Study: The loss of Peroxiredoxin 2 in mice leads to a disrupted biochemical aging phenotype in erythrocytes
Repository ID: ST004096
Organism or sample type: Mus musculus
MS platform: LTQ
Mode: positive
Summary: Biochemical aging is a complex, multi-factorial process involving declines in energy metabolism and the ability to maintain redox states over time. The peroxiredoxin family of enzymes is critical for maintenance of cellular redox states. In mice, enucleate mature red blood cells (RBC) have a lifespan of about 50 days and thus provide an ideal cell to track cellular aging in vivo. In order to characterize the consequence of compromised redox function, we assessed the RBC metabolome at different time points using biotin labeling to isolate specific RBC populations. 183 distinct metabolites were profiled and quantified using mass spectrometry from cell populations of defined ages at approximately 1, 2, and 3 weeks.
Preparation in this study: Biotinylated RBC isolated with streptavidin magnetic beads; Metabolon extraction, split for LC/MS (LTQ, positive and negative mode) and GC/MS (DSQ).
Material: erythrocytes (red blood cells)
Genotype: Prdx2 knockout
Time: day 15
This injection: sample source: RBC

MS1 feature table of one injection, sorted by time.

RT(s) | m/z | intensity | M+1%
38 | 648.5 | 6.2e4 | 28
38 | 746.4 | 6.1e4 | 43
38 | 678.5 | 6.0e4 | 15
38 | 412.7 | 5.8e4 | 12
38 | 417.3 | 5.5e4 | -
38 | 750.5 | 5.1e4 | 30
38 | 328.8 | 5.0e4 | 13
38 | 749.5 | 4.7e4 | -
38 | 784.5 | 4.3e4 | 26
38 | 697.8 | 4.2e4 | -
38 | 444.6 | 4.0e4 | -
38 | 528.5 | 3.8e4 | 53
38 | 884.4 | 3.7e4 | 54
38 | 433.2 | 3.7e4 | 31
38 | 610.4 | 3.7e4 | 39
38 | 696.5 | 3.3e4 | -
38 | 724.4 | 2.8e4 | -
38 | 830.2 | 2.6e4 | -
38 | 606.3 | 2.6e4 | -
38 | 458.5 | 2.6e4 | -
38 | 886.6 | 2.6e4 | -
38 | 824.6 | 2.5e4 | 53
38 | 902.5 | 2.5e4 | -
38 | 841.5 | 2.4e4 | 78
38 | 734.6 | 2.4e4 | 55
38 | 722.4 | 2.3e4 | -
38 | 707.5 | 2.3e4 | -
38 | 706.6 | 2.2e4 | -
38 | 621.5 | 2.1e4 | -
38 | 874.5 | 2.0e4 | -
38 | 756.5 | 1.9e4 | -
38 | 758.8 | 1.8e4 | -
38 | 260.2 | 1.8e4 | -
38 | 588.1 | 1.7e4 | -
38 | 460.7 | 1.7e4 | -
38 | 603.9 | 1.6e4 | -
38 | 689.4 | 1.6e4 | -
38 | 463.9 | 1.3e4 | -
39 | 564.6 | 7.8e4 | 43
39 | 294.9 | 7.8e4 | -
39 | 598.6 | 6.7e4 | 17
39 | 428.7 | 6.5e4 | 14
39 | 834.4 | 6.3e4 | -
39 | 680.3 | 5.3e4 | -
39 | 612.5 | 4.4e4 | -
39 | 748.4 | 4.4e4 | -
39 | 918.3 | 4.1e4 | -
39 | 764.3 | 3.8e4 | -
39 | 639.7 | 3.6e4 | 29
39 | 816.4 | 3.6e4 | -
39 | 480.0 | 3.5e4 | -
39 | 672.8 | 3.4e4 | -
39 | 774.5 | 3.4e4 | 68
39 | 376.6 | 3.2e4 | -
39 | 802.6 | 3.1e4 | -
39 | 723.7 | 3.0e4 | -
39 | 638.4 | 2.9e4 | -
39 | 820.5 | 2.8e4 | -
39 | 620.3 | 2.6e4 | -
39 | 654.4 | 2.5e4 | 54
39 | 464.7 | 2.4e4 | -
39 | 704.5 | 2.3e4 | -
39 | 705.4 | 2.3e4 | -
39 | 790.5 | 2.2e4 | -
39 | 570.5 | 2.1e4 | -
39 | 808.4 | 2.0e4 | -
39 | 362.8 | 2.0e4 | -
39 | 555.5 | 1.9e4 | -
39 | 634.4 | 1.9e4 | -
39 | 843.5 | 1.8e4 | -
39 | 806.5 | 1.8e4 | -
39 | 708.4 | 1.8e4 | 32
39 | 792.6 | 1.7e4 | -
39 | 554.5 | 1.7e4 | -
39 | 741.4 | 1.6e4 | -
39 | 772.4 | 1.6e4 | -
39 | 742.3 | 1.5e4 | -
39 | 738.6 | 1.5e4 | -
39 | 691.4 | 1.5e4 | 66
39 | 544.4 | 1.4e4 | -
39 | 346.7 | 1.4e4 | -
39 | 644.6 | 1.3e4 | -
39 | 723.0 | 1.3e4 | -
39 | 890.4 | 1.3e4 | -
39 | 986.5 | 1.2e4 | -
39 | 701.5 | 1.1e4 | -
39 | 236.2 | 7.1e4 | -
39 | 211.2 | 5.4e4 | -
39 | 213.1 | 4.6e4 | -
39 | 536.7 | 3.4e4 | 52
39 | 636.5 | 3.4e4 | -
39 | 568.5 | 3.3e4 | 21
39 | 719.8 | 3.2e4 | 42
39 | 418.4 | 3.1e4 | -
39 | 668.2 | 3.0e4 | -
39 | 252.4 | 2.9e4 | -
39 | 743.6 | 2.8e4 | -
39 | 500.7 | 2.7e4 | -
39 | 742.8 | 2.4e4 | -
39 | 718.6 | 2.4e4 | -
